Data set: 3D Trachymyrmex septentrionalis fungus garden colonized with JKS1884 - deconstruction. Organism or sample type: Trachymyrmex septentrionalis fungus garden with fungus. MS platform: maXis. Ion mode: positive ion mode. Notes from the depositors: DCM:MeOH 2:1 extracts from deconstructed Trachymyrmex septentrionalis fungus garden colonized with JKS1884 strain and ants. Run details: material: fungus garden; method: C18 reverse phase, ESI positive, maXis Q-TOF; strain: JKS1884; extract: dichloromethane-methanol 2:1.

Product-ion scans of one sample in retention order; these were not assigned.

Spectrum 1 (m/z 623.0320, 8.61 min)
strong (>30%): 477.989 540.004 558.016 623.031
medium (5-30%): 289.943 331.954 351.959 393.969 413.975 415.973 455.986 457.977 475.993 478.990 541.007 620.703
weak (<5%): 269.937 287.948 290.928 329.955 333.948 353.956 395.965 559.020

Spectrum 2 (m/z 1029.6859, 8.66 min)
strong (>30%): 589.357 629.374 741.465 743.457 755.494 941.596 942.618 1029.689
medium (5-30%): 389.232 445.254 469.260 503.266 505.279 557.343 558.352 571.366 573.339 587.354 588.354 641.365 669.378 685.419 685.466 699.443 701.463 717.456 739.485 740.467 757.483 783.497 814.465 851.564 869.562 883.574 901.558 923.585

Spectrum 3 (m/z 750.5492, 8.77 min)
strong (>30%): 750.550
weak (<5%): 184.070 354.406 496.325 565.390 588.498 635.460

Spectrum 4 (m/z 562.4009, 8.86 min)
strong (>30%): 307.110 363.170 419.232
medium (5-30%): 251.046 308.111 364.175 420.236 475.297
weak (<5%): 476.303

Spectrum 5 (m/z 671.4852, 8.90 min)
strong (>30%): 543.365 544.368
medium (5-30%): 207.100 263.125 337.273 431.279 542.391 545.371 583.397 671.489
weak (<5%): 209.115 335.147 418.269 531.360 584.398

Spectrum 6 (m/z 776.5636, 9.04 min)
strong (>30%): 776.565
weak (<5%): 184.075 346.268 355.072 496.326

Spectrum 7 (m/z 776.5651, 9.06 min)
strong (>30%): 776.564
weak (<5%): 125.100 184.075 207.103 224.062 226.159 283.321 346.274 355.061 356.077 362.261 433.310 463.223 493.334 496.322 617.392 617.426 618.426 687.427 758.554 774.890

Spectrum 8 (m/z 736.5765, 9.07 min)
strong (>30%): 236.152 276.269 456.370 474.376 734.592
medium (5-30%): 109.103 121.104 277.271 280.264 376.319 457.367 475.378 476.379 480.362 482.379 496.361 498.380 526.499 535.294 538.497 591.363 637.479 647.417 648.425
weak (<5%): 135.117 162.109 219.169 237.150 294.276 340.287 472.353 496.308 497.372 500.403 539.511 621.455

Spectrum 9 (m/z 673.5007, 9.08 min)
strong (>30%): 211.057 223.132 307.151 321.167 361.198 418.268 419.271 431.276 445.289 502.367 655.488 673.504
medium (5-30%): 109.101 138.030 139.038 153.051 195.102 267.119 293.134 295.153 308.158 319.221 322.176 337.238 337.269 359.253 362.207 375.214 375.245 391.241 432.278 446.300 459.308 473.326 519.365 531.362

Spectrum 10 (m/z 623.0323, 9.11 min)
strong (>30%): 477.989 540.005 558.016 623.032
medium (5-30%): 289.942 331.952 351.959 353.956 393.972 413.975 415.972 455.986 457.980 475.993 541.006 620.708
weak (<5%): 247.933 287.947 291.939 333.951 391.970 478.982 559.021

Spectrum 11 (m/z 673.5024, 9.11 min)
strong (>30%): 543.365 544.374
medium (5-30%): 207.100 211.061 223.130 431.272 545.369 655.491 673.507
weak (<5%): 173.114 263.124 295.148 307.156 319.219 337.239 337.274 338.265 359.255 377.232 418.265 531.356 542.350 585.409

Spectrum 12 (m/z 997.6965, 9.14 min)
strong (>30%): 240.059 265.142 317.207 321.169 335.216 353.155 375.248 393.187 477.281 533.333 573.374 597.376 599.386 615.388 627.381 645.397 668.419 669.397 727.468 739.477 781.511 821.515 891.598 909.612 910.618 997.703
medium (5-30%): 223.134 433.256 445.251 463.261 493.280 517.349 555.370 557.346 797.508 822.517

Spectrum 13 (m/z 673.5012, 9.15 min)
strong (>30%): 433.292 585.412
medium (5-30%): 139.038 153.051 198.050 209.113 211.058 223.133 247.131 263.162 267.122 303.156 317.206 321.164 322.175 335.216 339.290 340.294 361.268 373.231 391.242 420.283 434.294 447.302 475.330 489.357 533.376 543.365 544.406 545.410 586.416 587.413 655.489 656.498 673.502
weak (<5%): 335.185

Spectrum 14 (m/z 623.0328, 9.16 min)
strong (>30%): 477.988 540.006 558.016 623.032
medium (5-30%): 289.943 300.327 331.954 351.958 353.955 393.969 413.977 415.971 455.987 457.985 475.990 478.989 541.008 620.703
weak (<5%): 245.935 287.950 290.927 291.936 333.950 373.967 395.962 416.960 559.015

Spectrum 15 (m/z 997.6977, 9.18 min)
strong (>30%): 335.218 405.227 445.262 447.261 517.273 557.338 599.371 617.372 629.368 645.391 669.397 670.409 685.460 717.454 739.475 757.486 758.493 763.472 781.485 869.574 909.602 997.694
medium (5-30%): 223.131 377.155 449.252 503.300 573.367 587.355 611.360 628.394 630.372 683.449 699.439 721.463 740.485 870.597

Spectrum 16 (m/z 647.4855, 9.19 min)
strong (>30%): 519.365 520.370
medium (5-30%): 207.098 263.127 335.145 521.370
weak (<5%): 313.272

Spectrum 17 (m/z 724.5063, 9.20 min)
strong (>30%): 206.188 495.266 511.261 549.312 551.329 567.320 568.329 605.372 606.380 623.386 624.388 661.439 662.441 679.449 680.446
medium (5-30%): 120.969 164.006 207.190 234.221 236.146 437.183 439.205 493.254 501.350 512.265 544.501 550.304 552.332 563.512 569.325 585.496 607.389 641.408 681.462 722.600 724.503

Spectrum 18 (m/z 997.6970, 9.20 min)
strong (>30%): 445.259 589.335 629.363 630.378 641.372 653.362 654.374 685.460 723.423 723.469 741.457 742.456 743.461 757.487 781.485 782.500 783.502 869.578 870.573 909.617 997.693
medium (5-30%): 317.206 469.250 557.343 573.336 601.355 613.363 617.398 645.400 669.366 669.404 683.446 685.418 709.442 739.487 755.469

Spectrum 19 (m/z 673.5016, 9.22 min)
strong (>30%): 545.381
medium (5-30%): 207.099 263.126 339.286 546.381 547.385 671.381
weak (<5%): 361.274 391.211 673.499

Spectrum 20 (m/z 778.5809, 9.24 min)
strong (>30%): 778.581
weak (<5%): 184.073 496.328

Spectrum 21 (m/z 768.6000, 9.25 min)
strong (>30%): 236.148 474.377 475.383 734.590 735.601 750.582 751.597
medium (5-30%): 144.101 149.133 162.115 184.076 260.151 261.151 330.226 456.369 457.384 474.291 494.357 496.362 512.352 513.362 528.386 628.499 629.479 639.504 640.479 641.489 680.504 681.511 707.629 732.575 733.579 736.599 752.576 765.631 768.605

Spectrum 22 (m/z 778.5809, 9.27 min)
strong (>30%): 778.582
medium (5-30%): 184.075
weak (<5%): 124.999 135.109 143.090 145.104 175.113 176.152 185.082 207.994 209.131 220.179 225.168 278.223 327.018 327.077 337.245 348.284 367.216 377.332 417.217 440.272 496.324 500.307 508.421 577.518 611.496 616.514 657.961 706.642 707.638 708.640 775.443 775.604 775.885 776.569

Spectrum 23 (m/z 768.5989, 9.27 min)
strong (>30%): 184.074 236.151 474.378 734.587 750.596
medium (5-30%): 144.104 162.113 164.008 182.106 189.164 218.141 260.150 276.269 294.275 332.169 456.369 457.381 475.382 478.362 494.336 512.354 513.362 528.387 542.427 613.476 628.481 638.492 640.480 641.481 652.513 680.511 735.597 736.611 751.595 752.595 768.593

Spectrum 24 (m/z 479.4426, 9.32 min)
strong (>30%): 479.438
medium (5-30%): 95.083 98.073 151.145 157.090 181.086 197.136 213.161 228.268 256.296 257.306 258.306 263.122 284.324 285.275 291.167 310.105 323.122 333.217 338.297 338.369 340.396 403.353 435.367

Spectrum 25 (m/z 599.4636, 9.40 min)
strong (>30%): 317.207 599.464
medium (5-30%): 299.200 309.277 318.213 321.240 499.368
weak (<5%): 107.082 121.105 137.058 137.131 151.150 161.095 166.114 175.054 175.093 216.183 223.099 235.143 243.179 259.120 262.214 266.260 311.294 317.274 319.210 331.116 331.208 340.357 349.355 557.116 595.680 596.454 596.628 597.442 597.498

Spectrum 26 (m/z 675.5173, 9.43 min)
strong (>30%): 545.378
medium (5-30%): 138.027 162.102 207.097 211.055 223.130 265.253 279.117 322.179 335.183 339.287 420.288 433.286 546.386 547.381 575.501 672.487 673.503 675.522
weak (<5%): 109.099 123.119 125.099 139.035 198.051 208.106 209.109 253.107 322.135 335.137 360.267 377.257 391.203 392.205 434.297 577.510 657.513

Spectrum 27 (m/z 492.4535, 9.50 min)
strong (>30%): 116.971 121.094 135.082 137.059 155.107 174.022 212.014 224.134 242.283 243.216 253.198 259.177 268.219 273.794 284.329 287.834 320.299 354.800 356.329 359.214 415.344 427.382 447.359 489.314

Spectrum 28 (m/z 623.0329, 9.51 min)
strong (>30%): 477.988 540.005 558.017 620.705 623.031
medium (5-30%): 289.944 290.927 291.938 300.326 331.951 351.959 353.954 373.962 393.969 413.973 415.974 455.986 457.984 475.993 494.005 541.006 559.020 621.414
weak (<5%): 204.975 264.266 269.935 287.942 292.920 309.948 311.950 332.954 333.950 349.961 352.942 414.964 478.997

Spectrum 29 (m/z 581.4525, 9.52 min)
strong (>30%): 300.324 301.213 578.655 579.652
medium (5-30%): 109.108 147.120 181.105 220.219 262.252 264.267 267.168 268.296 270.304 281.305 282.277 282.314 284.344 292.148 296.331 301.325 302.221 303.236 324.366 339.391 340.402 352.388 353.274 385.404 443.343 534.586 562.599 564.520 578.515 579.486
weak (<5%): 121.104 231.192

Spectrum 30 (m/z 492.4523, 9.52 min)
strong (>30%): 109.102 111.117 137.103 165.167 188.142 211.124 242.285 296.245 301.298 306.320 314.828 318.794 380.384 381.802 419.324 433.271 437.261 447.367 453.802 476.466 490.411 490.527

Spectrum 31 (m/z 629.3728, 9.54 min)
strong (>30%): 629.371
weak (<5%): 113.100 121.102 184.882 265.126 282.296 299.068 313.264 313.307 343.241 370.339 440.210 457.359 491.438 492.449 496.270 497.262 527.376 529.367 604.335 627.500 627.561

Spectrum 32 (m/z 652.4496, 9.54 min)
strong (>30%): 439.203 495.265 496.268 551.329
medium (5-30%): 383.138 440.204 497.273 552.333 607.390 608.397 649.743
weak (<5%): 553.337

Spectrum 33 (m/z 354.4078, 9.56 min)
strong (>30%): 354.409
weak (<5%): 96.080

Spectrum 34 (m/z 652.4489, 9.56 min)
strong (>30%): 439.202 495.266 496.270 551.326
medium (5-30%): 328.363 383.143 440.213 497.273 552.331 607.389 608.398 648.726 649.739 650.737
weak (<5%): 311.309 553.328

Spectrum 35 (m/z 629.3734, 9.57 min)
strong (>30%): 491.444 629.374
medium (5-30%): 145.102 274.173 277.216 279.237 313.270 492.446 626.513 626.639 627.479
weak (<5%): 123.113 125.080 169.078 205.083 300.285 319.210 322.236 349.265 369.331 414.394 431.384 586.446 627.380 627.567

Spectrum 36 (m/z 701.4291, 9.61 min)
strong (>30%): 701.432
medium (5-30%): 563.503
weak (<5%): 95.085 123.115 149.132 151.139 184.067 201.204 224.062 225.040 229.140 237.185 241.186 264.270 294.285 303.155 318.252 321.210 343.147 344.152 434.310 490.354 491.371 513.266 531.423 558.486 573.393 579.527 591.293 599.511 601.517 602.525 603.528 637.492 691.615 699.541

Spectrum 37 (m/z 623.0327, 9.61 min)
strong (>30%): 477.984 540.005 620.705 623.033
medium (5-30%): 125.991 287.949 289.940 300.328 309.951 331.953 333.948 351.967 353.962 393.968 395.971 413.974 415.970 455.985 475.995 541.008 558.014 621.495
weak (<5%): 290.927 311.941 372.963 391.977 411.973 416.953 457.985 478.977 493.999 559.013

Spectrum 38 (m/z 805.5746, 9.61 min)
strong (>30%): 511.354 568.425 772.579 773.577
medium (5-30%): 146.984 216.149 219.176 220.175 305.188 306.197 347.232 509.339 510.343 512.361 553.402 567.420 569.438 715.502 716.513 757.556 774.580 805.578
weak (<5%): 201.125 215.148 221.153 248.131 554.427 555.424 600.414 673.466 675.408 731.428 758.571

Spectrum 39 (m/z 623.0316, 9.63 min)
strong (>30%): 477.988 540.006 558.015 620.706 623.031
medium (5-30%): 289.945 291.937 300.326 311.948 331.953 333.952 351.959 393.970 395.967 413.976 415.973 455.989 457.981 475.994 541.007
weak (<5%): 287.952 301.328 309.952 310.995 411.974 416.963 433.980 478.992 496.002 542.006 621.411

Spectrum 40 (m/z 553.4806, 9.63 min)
strong (>30%): 553.478
medium (5-30%): 267.263 284.337 300.321 550.587 551.595
weak (<5%): 128.148 136.114 161.099 207.179 212.233 251.125 254.254 268.276 270.182 270.274 272.271 282.276 282.318 283.278 285.336 297.173 298.307 298.334 299.306 310.345 314.309 314.343 340.403 356.381 389.300 442.054 451.440 508.549 509.551 534.609
